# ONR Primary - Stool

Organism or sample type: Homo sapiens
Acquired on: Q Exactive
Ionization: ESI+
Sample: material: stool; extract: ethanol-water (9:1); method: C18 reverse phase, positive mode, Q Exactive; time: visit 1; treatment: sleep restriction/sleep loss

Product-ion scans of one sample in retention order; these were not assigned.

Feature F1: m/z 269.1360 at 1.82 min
- mz:269.135 ab:100
- mz:251.125 ab:5
- mz:131.085 ab:4
- mz:237.061 ab:4
- mz:210.773 ab:4
- mz:217.204 ab:4
- mz:58.015 ab:4
- mz:52.006 ab:3

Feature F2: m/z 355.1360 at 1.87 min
- mz:355.135 ab:100
- mz:250.082 ab:47
- mz:323.110 ab:11
- mz:309.669 ab:9
- mz:72.896 ab:8

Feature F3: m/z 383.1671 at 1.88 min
- mz:383.164 ab:100
- mz:265.790 ab:6
- mz:253.907 ab:6
- mz:227.738 ab:6

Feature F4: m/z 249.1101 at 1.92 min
- mz:249.110 ab:100
- mz:191.107 ab:12
- mz:189.127 ab:10
- mz:231.099 ab:7
- mz:221.116 ab:6
- mz:69.034 ab:6
- mz:188.242 ab:5
- mz:192.911 ab:5

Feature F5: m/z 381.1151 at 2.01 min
- mz:381.113 ab:100
- mz:305.929 ab:3
- mz:64.982 ab:2

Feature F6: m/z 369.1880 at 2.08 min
- mz:369.189 ab:100
- mz:175.803 ab:2
- mz:298.178 ab:2
- mz:67.965 ab:1
- mz:73.907 ab:1
- mz:51.914 ab:1

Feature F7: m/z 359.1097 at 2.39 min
- mz:359.109 ab:100
- mz:162.029 ab:18
- mz:167.067 ab:2

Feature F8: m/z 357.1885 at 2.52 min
- mz:357.188 ab:100
- mz:339.177 ab:6
- mz:283.152 ab:3
- mz:77.918 ab:2
- mz:119.865 ab:2
- mz:97.853 ab:2

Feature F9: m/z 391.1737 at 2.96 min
- mz:167.070 ab:100
- mz:153.055 ab:70
- mz:391.171 ab:54
- mz:179.070 ab:34
- mz:163.075 ab:26
- mz:147.044 ab:20
- mz:219.102 ab:20
- mz:151.075 ab:16
- mz:193.086 ab:15
- mz:161.060 ab:7
- mz:181.050 ab:6
- mz:131.049 ab:6
- mz:373.162 ab:6
- mz:149.060 ab:6
- mz:149.096 ab:6
- mz:107.049 ab:6
- mz:95.049 ab:5
- mz:177.091 ab:5

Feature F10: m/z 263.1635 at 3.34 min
- mz:263.166 ab:100
- mz:245.153 ab:48
- mz:135.080 ab:44
- mz:109.065 ab:44
- mz:175.111 ab:36
- mz:121.065 ab:32
- mz:119.085 ab:32
- mz:107.086 ab:31
- mz:99.044 ab:31
- mz:93.070 ab:30
- mz:159.081 ab:29
- mz:95.049 ab:29
- mz:151.112 ab:27
- mz:81.070 ab:27
- mz:137.096 ab:27
- mz:165.128 ab:27
- mz:161.096 ab:26
- mz:133.101 ab:26

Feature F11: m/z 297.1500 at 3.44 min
- mz:237.091 ab:100
- mz:279.137 ab:74
- mz:297.146 ab:70
- mz:211.075 ab:56
- mz:99.082 ab:50
- mz:223.075 ab:37
- mz:199.075 ab:31
- mz:133.065 ab:21
- mz:213.091 ab:20
- mz:81.071 ab:16
- mz:225.091 ab:12
- mz:219.080 ab:11
- mz:251.106 ab:11
- mz:261.127 ab:11
- mz:107.049 ab:10
- mz:238.095 ab:9
- mz:197.059 ab:9
- mz:195.080 ab:8

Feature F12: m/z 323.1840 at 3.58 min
- mz:323.183 ab:100
- mz:135.081 ab:20
- mz:153.091 ab:19
- mz:109.064 ab:17
- mz:305.174 ab:17
- mz:99.044 ab:15
- mz:111.080 ab:14
- mz:107.085 ab:13
- mz:93.070 ab:12
- mz:125.096 ab:12
- mz:137.060 ab:12
- mz:81.070 ab:11
- mz:149.096 ab:11
- mz:95.085 ab:10
- mz:123.080 ab:10
- mz:165.091 ab:9
- mz:151.075 ab:9
- mz:287.164 ab:9

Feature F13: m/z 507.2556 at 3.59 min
- mz:507.250 ab:100
- mz:125.096 ab:11
- mz:71.049 ab:11
- mz:137.059 ab:10
- mz:107.085 ab:10
- mz:149.096 ab:8
- mz:165.091 ab:8
- mz:147.117 ab:8
- mz:127.111 ab:8
- mz:109.101 ab:7
- mz:123.080 ab:7
- mz:233.081 ab:7
- mz:133.101 ab:7
- mz:135.081 ab:7
- mz:109.065 ab:7
- mz:149.058 ab:7
- mz:489.247 ab:7
- mz:99.044 ab:6

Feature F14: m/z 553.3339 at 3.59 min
- mz:553.329 ab:100
- mz:181.049 ab:15
- mz:125.096 ab:15
- mz:137.060 ab:13
- mz:167.070 ab:13
- mz:81.070 ab:8
- mz:488.061 ab:8
- mz:234.751 ab:6
- mz:53.058 ab:5

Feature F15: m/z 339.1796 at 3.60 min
- mz:339.176 ab:100
- mz:109.065 ab:34
- mz:137.060 ab:30
- mz:125.096 ab:29
- mz:307.096 ab:27
- mz:123.080 ab:27
- mz:279.102 ab:27
- mz:135.080 ab:27
- mz:99.044 ab:26
- mz:321.169 ab:26
- mz:149.096 ab:26
- mz:111.080 ab:24
- mz:153.091 ab:24
- mz:95.085 ab:23
- mz:95.049 ab:22
- mz:93.070 ab:20
- mz:303.159 ab:20
- mz:107.085 ab:20

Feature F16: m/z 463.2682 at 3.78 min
- mz:107.049 ab:100
- mz:463.272 ab:51
- mz:99.044 ab:27
- mz:109.065 ab:24
- mz:189.128 ab:23
- mz:107.085 ab:23
- mz:149.097 ab:23
- mz:161.096 ab:23
- mz:135.080 ab:21
- mz:165.091 ab:21
- mz:137.060 ab:21
- mz:123.080 ab:21
- mz:147.080 ab:20
- mz:187.112 ab:20
- mz:95.049 ab:19
- mz:133.101 ab:18
- mz:145.101 ab:17
- mz:163.111 ab:12

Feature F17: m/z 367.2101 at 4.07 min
- mz:367.209 ab:100
- mz:99.044 ab:39
- mz:81.070 ab:16
- mz:95.085 ab:14
- mz:107.085 ab:14
- mz:123.080 ab:14
- mz:125.096 ab:13
- mz:149.096 ab:13
- mz:109.065 ab:13
- mz:71.049 ab:12
- mz:93.070 ab:12
- mz:349.200 ab:10
- mz:275.199 ab:10
- mz:133.101 ab:10
- mz:97.065 ab:10
- mz:125.059 ab:10
- mz:183.101 ab:9
- mz:111.080 ab:8

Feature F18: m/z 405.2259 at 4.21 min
- mz:405.230 ab:100
- mz:149.096 ab:27
- mz:167.070 ab:26
- mz:137.060 ab:25
- mz:107.085 ab:24
- mz:135.080 ab:23
- mz:109.065 ab:21
- mz:97.065 ab:20
- mz:123.080 ab:20
- mz:125.096 ab:20
- mz:153.091 ab:20
- mz:151.075 ab:19
- mz:95.085 ab:19
- mz:99.044 ab:19
- mz:71.049 ab:18
- mz:93.070 ab:18
- mz:137.096 ab:18
- mz:127.075 ab:17

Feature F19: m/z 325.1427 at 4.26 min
- mz:107.049 ab:100
- mz:325.141 ab:96
- mz:133.065 ab:90
- mz:177.054 ab:72
- mz:178.062 ab:67
- mz:153.054 ab:54
- mz:191.070 ab:40
- mz:147.080 ab:35
- mz:146.036 ab:24
- mz:147.044 ab:22
- mz:179.070 ab:21
- mz:185.097 ab:21
- mz:137.060 ab:19
- mz:145.065 ab:19
- mz:161.095 ab:16
- mz:117.070 ab:15
- mz:105.070 ab:15
- mz:271.096 ab:14

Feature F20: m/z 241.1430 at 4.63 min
- mz:241.141 ab:100
- mz:139.112 ab:80
- mz:121.101 ab:66
- mz:203.127 ab:43
- mz:93.070 ab:39
- mz:81.070 ab:34
- mz:69.070 ab:30
- mz:95.085 ab:30
- mz:97.065 ab:28
- mz:79.054 ab:16
- mz:97.101 ab:14
- mz:107.085 ab:14
- mz:121.065 ab:13
- mz:183.117 ab:13
- mz:83.049 ab:13
- mz:67.054 ab:12
- mz:171.117 ab:12
- mz:109.065 ab:11

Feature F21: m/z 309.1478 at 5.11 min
- mz:137.060 ab:100
- mz:309.146 ab:99
- mz:162.067 ab:97
- mz:133.065 ab:86
- mz:107.049 ab:82
- mz:235.075 ab:73
- mz:161.060 ab:58
- mz:147.080 ab:36
- mz:105.070 ab:36
- mz:147.044 ab:34
- mz:267.101 ab:33
- mz:185.096 ab:30
- mz:229.086 ab:29
- mz:163.075 ab:28
- mz:291.194 ab:27
- mz:255.102 ab:26
- mz:277.121 ab:25
- mz:131.085 ab:23

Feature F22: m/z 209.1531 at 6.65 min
- mz:209.152 ab:100
- mz:151.112 ab:85
- mz:149.096 ab:78
- mz:123.080 ab:74
- mz:107.085 ab:71
- mz:121.101 ab:64
- mz:93.070 ab:62
- mz:81.070 ab:53
- mz:95.085 ab:52
- mz:163.112 ab:47
- mz:71.049 ab:46
- mz:149.132 ab:45
- mz:125.060 ab:41
- mz:133.101 ab:35
- mz:191.106 ab:35
- mz:119.085 ab:35
- mz:145.101 ab:35
- mz:173.132 ab:34

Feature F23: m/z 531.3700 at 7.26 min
- mz:95.085 ab:100
- mz:81.070 ab:94
- mz:133.101 ab:85
- mz:187.148 ab:84
- mz:107.086 ab:77
- mz:93.070 ab:77
- mz:135.081 ab:70
- mz:189.163 ab:67
- mz:147.117 ab:61
- mz:163.112 ab:57
- mz:57.071 ab:56
- mz:499.379 ab:55
- mz:151.112 ab:54
- mz:173.133 ab:54
- mz:121.101 ab:53
- mz:464.377 ab:52
- mz:263.798 ab:50
- mz:105.116 ab:50

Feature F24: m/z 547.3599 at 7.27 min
- mz:547.363 ab:100
- mz:81.070 ab:15
- mz:95.085 ab:13
- mz:123.081 ab:12
- mz:119.086 ab:10
- mz:107.085 ab:9
- mz:147.116 ab:9
- mz:93.069 ab:9
- mz:283.063 ab:9
- mz:484.849 ab:8
- mz:421.665 ab:7
- mz:125.096 ab:7
- mz:89.060 ab:7
- mz:159.117 ab:7
- mz:105.070 ab:7
- mz:236.273 ab:7
- mz:71.086 ab:7
- mz:69.034 ab:7

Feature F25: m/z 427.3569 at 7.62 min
- mz:427.360 ab:100
- mz:191.107 ab:54
- mz:81.070 ab:36
- mz:109.101 ab:36
- mz:175.111 ab:30
- mz:95.086 ab:26
- mz:107.085 ab:25
- mz:173.096 ab:24
- mz:69.070 ab:23
- mz:71.086 ab:22
- mz:57.070 ab:21
- mz:97.101 ab:18
- mz:121.101 ab:17
- mz:83.086 ab:11
- mz:67.055 ab:10
- mz:409.347 ab:10
- mz:287.200 ab:9
- mz:93.070 ab:9

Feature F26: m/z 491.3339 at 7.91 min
- mz:491.335 ab:100
- mz:109.101 ab:13
- mz:107.085 ab:12
- mz:149.096 ab:11
- mz:127.112 ab:10
- mz:99.080 ab:9
- mz:377.910 ab:9
- mz:218.922 ab:9
- mz:95.086 ab:9
- mz:93.070 ab:8
- mz:453.275 ab:8
- mz:432.292 ab:8
- mz:220.744 ab:7
- mz:139.076 ab:7
- mz:56.049 ab:6

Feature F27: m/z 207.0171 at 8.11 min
- mz:115.964 ab:100
- mz:133.975 ab:34
- mz:165.113 ab:13
- mz:184.001 ab:11
- mz:165.991 ab:7
- mz:124.087 ab:4
- mz:83.060 ab:4
- mz:116.972 ab:4
- mz:148.086 ab:3
- mz:113.963 ab:3
- mz:147.080 ab:2
- mz:189.128 ab:2
- mz:81.070 ab:2
- mz:161.095 ab:2

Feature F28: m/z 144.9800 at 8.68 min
- mz:121.966 ab:100
- mz:62.929 ab:19
- mz:103.955 ab:11
- mz:120.965 ab:5
- mz:144.982 ab:3

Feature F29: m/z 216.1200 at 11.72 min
- mz:148.087 ab:100
- mz:175.098 ab:97
- mz:134.071 ab:78
- mz:152.995 ab:54
- mz:150.161 ab:50
- mz:105.872 ab:39

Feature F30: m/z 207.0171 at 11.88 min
- mz:115.964 ab:100
- mz:133.974 ab:35
- mz:184.001 ab:13
- mz:165.991 ab:7
- mz:165.113 ab:6
- mz:116.972 ab:5
- mz:124.087 ab:4
- mz:148.087 ab:3
- mz:156.991 ab:3
- mz:107.060 ab:2
- mz:83.060 ab:2

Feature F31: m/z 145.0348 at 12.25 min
- mz:122.019 ab:100
- mz:121.966 ab:51
- mz:84.960 ab:17
- mz:62.929 ab:10
- mz:97.008 ab:9
- mz:103.955 ab:5
- mz:102.970 ab:4
- mz:126.955 ab:3
- mz:140.030 ab:3
